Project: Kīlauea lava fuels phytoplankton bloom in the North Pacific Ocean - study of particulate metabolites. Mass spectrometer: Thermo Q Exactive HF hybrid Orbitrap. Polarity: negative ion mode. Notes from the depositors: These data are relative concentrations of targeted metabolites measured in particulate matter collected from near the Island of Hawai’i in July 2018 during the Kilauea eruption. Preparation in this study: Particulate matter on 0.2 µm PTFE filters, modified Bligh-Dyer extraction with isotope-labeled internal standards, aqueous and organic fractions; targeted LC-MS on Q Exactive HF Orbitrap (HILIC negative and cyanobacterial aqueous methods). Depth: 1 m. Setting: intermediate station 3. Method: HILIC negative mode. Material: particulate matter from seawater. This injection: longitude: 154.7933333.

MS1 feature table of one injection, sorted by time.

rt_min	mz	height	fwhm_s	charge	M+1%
8.21	154.087	7.8e4	13	-	-
8.23	242.078	2.7e5	12	-	-
8.23	146.045	2.1e5	12	-	-
8.23	178.037	1.7e5	15	-	-
8.25	60.870	3.9e5	5	-	-
8.25	106.040	3.2e5	15	-	-
8.25	310.903	1.2e5	16	-	-
8.25	228.916	8.1e4	17	-	-
8.26	346.872	2.7e5	24	-	-
8.26	132.867	2.1e5	11	-	-
8.26	562.875	2.1e5	18	-	-
8.26	82.953	2.0e5	23	-	-
8.26	348.870	1.8e5	21	-	-
8.26	235.122	1.2e5	9	-	-
8.26	134.864	1.2e5	14	-	-
8.26	98.024	9.3e4	31	-	-
8.26	237.871	8.9e4	13	-	-
8.26	473.283	8.7e4	9	-	-
8.26	228.070	7.1e4	22	-	-
8.26	238.870	6.5e4	11	-	-
8.28	292.892	1.6e5	50	-	-
8.28	179.056	8.4e4	10	-	-
8.28	234.872	6.6e4	8	-	-
8.29	123.901	3.8e5	24	-	-
8.31	155.946	2.6e5	22	-	-
8.31	338.910	8.9e4	26	-	-
8.32	235.954	1.2e5	45	-	-
8.32	61.010	8.8e4	8	-	-
8.32	295.119	8.2e4	18	-	-
8.32	302.001	7.6e4	14	-	-
8.32	120.044	7.5e4	14	-	-
8.34	165.040	1.0e5	23	-	-
8.34	119.034	7.1e4	11	-	-
8.34	426.839	7.0e4	13	-	-
8.35	156.943	1.9e5	39	-	-
8.35	147.029	9.0e4	33	-	-
8.37	125.899	1.8e5	15	-	-
8.37	87.008	8.0e4	9	-	-
8.37	118.926	6.5e4	5	-	-
8.38	361.131	3.2e5	11	-	-
